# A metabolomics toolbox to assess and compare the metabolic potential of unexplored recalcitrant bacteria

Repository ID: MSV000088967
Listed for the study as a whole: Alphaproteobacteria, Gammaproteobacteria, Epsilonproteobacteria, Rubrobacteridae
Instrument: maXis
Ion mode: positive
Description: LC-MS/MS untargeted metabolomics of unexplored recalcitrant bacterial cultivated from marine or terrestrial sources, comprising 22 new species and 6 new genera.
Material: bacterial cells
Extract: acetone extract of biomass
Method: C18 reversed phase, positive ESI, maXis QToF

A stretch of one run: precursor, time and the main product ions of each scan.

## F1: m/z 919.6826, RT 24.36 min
mz | 918.665 | 919.683
RA | 5 | 1000

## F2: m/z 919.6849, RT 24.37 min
mz | 226.952 | 917.667 | 919.684
RA | 6 | 6 | 1000

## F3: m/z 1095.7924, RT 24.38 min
mz | 813.532 | 814.539 | 815.548 | 816.552 | 1095.787
RA | 26 | 19 | 24 | 17 | 1000

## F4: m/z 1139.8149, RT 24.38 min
mz | 857.560 | 858.561 | 859.574 | 860.581 | 1139.813
RA | 31 | 24 | 43 | 19 | 1000

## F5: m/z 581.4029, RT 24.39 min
mz | 580.423 | 580.926 | 581.402
RA | 87 | 76 | 1000

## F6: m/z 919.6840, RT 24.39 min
mz | 226.950 | 919.684
RA | 5 | 1000

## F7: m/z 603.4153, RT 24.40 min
mz | 226.952 | 265.963 | 600.916 | 603.415
RA | 10 | 10 | 12 | 1000

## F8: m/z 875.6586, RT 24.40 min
mz | 90.977 | 226.952 | 875.658
RA | 19 | 26 | 1000

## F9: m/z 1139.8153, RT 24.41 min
mz | 857.559 | 858.564 | 859.572 | 860.575 | 1139.813
RA | 37 | 27 | 58 | 25 | 1000

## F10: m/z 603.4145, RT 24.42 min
mz | 226.952 | 265.963 | 600.919 | 603.415
RA | 7 | 9 | 8 | 1000

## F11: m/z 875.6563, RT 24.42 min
mz | 90.977 | 226.952 | 875.656
RA | 10 | 19 | 1000

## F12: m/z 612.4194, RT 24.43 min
mz | 611.411 | 611.485 | 611.531 | 612.421 | 612.488
RA | 24 | 132 | 20 | 1000 | 44

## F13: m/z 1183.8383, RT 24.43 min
mz | 901.584 | 903.597 | 1183.839
RA | 50 | 56 | 1000

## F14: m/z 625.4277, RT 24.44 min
mz | 590.408 | 622.932 | 625.428
RA | 10 | 17 | 1000

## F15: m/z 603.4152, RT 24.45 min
mz | 129.989 | 265.963 | 600.917 | 603.415
RA | 5 | 9 | 6 | 1000

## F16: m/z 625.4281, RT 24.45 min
mz | 622.930 | 623.434 | 625.428
RA | 10 | 6 | 1000

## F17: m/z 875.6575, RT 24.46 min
mz | 226.952 | 875.657
RA | 10 | 1000

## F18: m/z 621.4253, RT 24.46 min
mz | 309.279 | 619.438 | 621.425
RA | 18 | 83 | 1000

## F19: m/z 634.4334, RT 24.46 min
mz | 90.977 | 226.952 | 362.926 | 603.416 | 603.918 | 634.434
RA | 44 | 109 | 30 | 89 | 44 | 1000

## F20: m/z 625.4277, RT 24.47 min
mz | 622.929 | 625.429
RA | 8 | 1000

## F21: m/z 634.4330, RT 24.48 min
mz | 90.977 | 226.951 | 362.928 | 603.417 | 603.915 | 634.434
RA | 44 | 105 | 24 | 45 | 14 | 1000

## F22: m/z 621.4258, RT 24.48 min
mz | 307.265 | 309.280 | 619.439 | 621.426
RA | 25 | 37 | 99 | 1000

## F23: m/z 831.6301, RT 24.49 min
mz | 226.951 | 831.632
RA | 48 | 1000

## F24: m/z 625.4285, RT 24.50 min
mz | 624.448 | 624.953 | 625.429 | 625.538
RA | 12 | 10 | 1000 | 6

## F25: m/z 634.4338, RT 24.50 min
mz | 90.977 | 226.952 | 294.940 | 362.927 | 538.460 | 603.414 | 634.435
RA | 43 | 88 | 10 | 21 | 13 | 13 | 1000

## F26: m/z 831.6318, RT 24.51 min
mz | 90.977 | 226.953 | 625.432 | 625.930 | 662.381 | 831.632
RA | 20 | 34 | 31 | 23 | 22 | 1000

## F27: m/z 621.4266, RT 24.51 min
mz | 307.264 | 309.279 | 619.438 | 619.511 | 621.426
RA | 50 | 62 | 142 | 52 | 1000

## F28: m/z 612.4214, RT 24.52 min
mz | 610.433 | 612.421
RA | 29 | 1000

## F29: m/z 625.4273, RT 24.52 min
mz | 624.424 | 624.448 | 624.949 | 625.428
RA | 8 | 16 | 10 | 1000

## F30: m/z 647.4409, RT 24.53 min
mz | 309.278 | 612.423 | 612.919 | 644.945 | 645.397 | 647.441
RA | 6 | 9 | 7 | 7 | 5 | 1000

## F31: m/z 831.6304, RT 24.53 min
mz | 226.952 | 831.631
RA | 41 | 1000

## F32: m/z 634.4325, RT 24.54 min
mz | 90.977 | 226.951 | 294.940 | 362.927 | 538.459 | 603.415 | 632.448 | 634.434
RA | 32 | 130 | 15 | 28 | 20 | 26 | 13 | 1000

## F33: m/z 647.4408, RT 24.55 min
mz | 307.263 | 309.279 | 647.441
RA | 6 | 7 | 1000

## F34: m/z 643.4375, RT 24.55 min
mz | 81.070 | 307.263 | 309.279 | 641.416 | 641.489 | 641.525 | 641.918 | 643.439
RA | 18 | 65 | 95 | 51 | 23 | 22 | 44 | 1000

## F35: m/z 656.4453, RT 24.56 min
mz | 140.959 | 560.444 | 625.429 | 625.930 | 656.446
RA | 19 | 22 | 59 | 40 | 1000

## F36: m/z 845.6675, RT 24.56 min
mz | 845.668
RA | 1000

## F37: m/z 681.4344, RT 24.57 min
mz | 647.440 | 647.943 | 648.445 | 648.946 | 649.448 | 678.960 | 679.468
RA | 1000 | 724 | 303 | 138 | 29 | 38 | 71

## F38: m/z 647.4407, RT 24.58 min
mz | 307.265 | 309.278 | 647.441
RA | 7 | 9 | 1000

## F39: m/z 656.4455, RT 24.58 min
mz | 560.441 | 625.429 | 625.927 | 654.466 | 656.446
RA | 15 | 37 | 15 | 13 | 1000

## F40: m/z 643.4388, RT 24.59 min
mz | 95.085 | 307.263 | 308.266 | 309.279 | 310.283 | 641.415 | 641.494 | 641.913 | 643.438
RA | 24 | 89 | 18 | 124 | 24 | 43 | 20 | 28 | 1000

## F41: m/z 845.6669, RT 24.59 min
mz | 845.668
RA | 1000

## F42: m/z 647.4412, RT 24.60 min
mz | 307.264 | 309.279 | 647.441
RA | 7 | 8 | 1000

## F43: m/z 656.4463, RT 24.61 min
mz | 125.936 | 281.247 | 560.442 | 625.428 | 625.930 | 653.975 | 654.468 | 656.446
RA | 11 | 11 | 15 | 25 | 23 | 16 | 14 | 1000

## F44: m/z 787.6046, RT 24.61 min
mz | 787.554 | 787.605 | 788.055
RA | 94 | 1000 | 77

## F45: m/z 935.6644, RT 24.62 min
mz | 595.328 | 935.663
RA | 23 | 1000

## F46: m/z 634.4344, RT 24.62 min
mz | 90.977 | 158.964 | 226.951 | 294.941 | 362.926 | 538.459 | 632.441 | 634.433
RA | 41 | 12 | 114 | 10 | 30 | 16 | 13 | 1000

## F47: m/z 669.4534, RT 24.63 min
mz | 307.264 | 309.280 | 634.432 | 634.936 | 669.453
RA | 7 | 8 | 15 | 14 | 1000

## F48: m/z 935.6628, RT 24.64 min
mz | 935.664
RA | 1000

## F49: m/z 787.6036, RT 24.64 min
mz | 786.533 | 787.554 | 787.605 | 788.056
RA | 38 | 158 | 1000 | 131

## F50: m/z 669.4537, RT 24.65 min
mz | 307.263 | 309.278 | 669.454
RA | 9 | 13 | 1000

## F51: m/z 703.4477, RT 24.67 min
mz | 90.976 | 158.964 | 226.951 | 362.927 | 430.913 | 669.454 | 669.956 | 670.457 | 670.958 | 700.975 | 701.479 | 701.579
RA | 99 | 30 | 157 | 85 | 43 | 1000 | 766 | 318 | 97 | 46 | 175 | 85

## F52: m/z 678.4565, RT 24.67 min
mz | 647.441 | 647.942 | 675.984 | 678.458
RA | 90 | 33 | 27 | 1000

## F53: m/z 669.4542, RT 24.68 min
mz | 307.264 | 309.279 | 669.454
RA | 11 | 15 | 1000

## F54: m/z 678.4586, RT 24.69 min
mz | 281.247 | 647.441 | 647.945 | 675.984 | 678.459
RA | 12 | 39 | 31 | 15 | 1000

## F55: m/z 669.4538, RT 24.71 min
mz | 307.263 | 309.279 | 667.545 | 669.454
RA | 13 | 13 | 5 | 1000

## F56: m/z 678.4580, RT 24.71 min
mz | 281.247 | 309.280 | 647.439 | 647.941 | 675.986 | 676.486 | 678.459
RA | 11 | 11 | 51 | 21 | 20 | 14 | 1000

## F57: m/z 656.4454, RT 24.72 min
mz | 560.440 | 654.466 | 656.446
RA | 9 | 14 | 1000

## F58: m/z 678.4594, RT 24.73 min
mz | 647.440 | 647.945 | 675.984 | 676.484 | 678.459
RA | 41 | 27 | 24 | 16 | 1000

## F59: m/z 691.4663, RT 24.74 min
mz | 656.446 | 656.945 | 691.466
RA | 39 | 35 | 1000

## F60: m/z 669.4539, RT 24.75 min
mz | 307.262 | 309.278 | 603.415 | 667.547 | 669.454
RA | 7 | 11 | 13 | 7 | 1000

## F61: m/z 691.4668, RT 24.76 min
mz | 309.280 | 691.467
RA | 8 | 1000

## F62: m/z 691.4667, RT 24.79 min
mz | 307.262 | 309.279 | 691.467
RA | 9 | 12 | 1000

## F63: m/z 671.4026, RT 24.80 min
mz | 90.976 | 603.416 | 604.419 | 605.419 | 668.975 | 669.453
RA | 50 | 289 | 109 | 29 | 47 | 1000
